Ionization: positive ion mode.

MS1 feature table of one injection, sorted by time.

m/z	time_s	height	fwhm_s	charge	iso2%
635.631	1024	6.4e1	6	-	-
555.571	1024	4.0e1	5	-	-
519.460	1024	1.1e2	54	-	-
509.472	1024	1.1e2	12	-	-
568.478	1024	1.1e2	8	-	-
513.421	1024	1.1e2	15	-	-
476.415	1024	1.0e2	6	-	-
616.472	1024	9.9e1	11	-	-
425.375	1024	8.2e1	4	-	-
655.556	1024	7.8e1	9	-	-
643.545	1024	7.7e1	8	-	-
726.617	1024	6.4e1	4	-	-
406.341	1024	6.0e1	5	-	-
510.402	1024	5.0e1	4	-	-
527.548	1024	3.0e1	3	-	-
559.490	1025	1.1e2	5	-	-
537.510	1025	1.0e2	7	-	-
530.444	1025	9.5e1	5	-	-
439.389	1025	8.9e1	7	-	-
688.659	1025	7.9e1	5	-	-
403.300	1025	7.2e1	23	-	-
579.468	1025	5.4e1	4	-	-
729.600	1025	5.3e1	11	-	-
723.611	1025	5.0e1	6	-	-
427.391	1025	4.4e1	6	-	-
472.368	1025	4.2e1	8	-	-
708.721	1025	3.7e1	5	-	-
103.958	1025	3.3e1	17	-	-
559.476	1025	1.1e2	10	-	-
461.376	1025	1.1e2	6	-	-
640.562	1025	1.1e2	7	-	-
475.398	1025	1.1e2	27	-	-
597.515	1025	9.6e1	11	-	-
625.533	1025	8.9e1	4	-	-
541.446	1025	8.8e1	5	-	-
654.602	1025	8.5e1	3	-	-
644.511	1025	7.2e1	4	-	-
653.542	1025	6.8e1	4	-	-
381.321	1025	6.7e1	36	-	-
488.404	1025	6.7e1	14	-	-
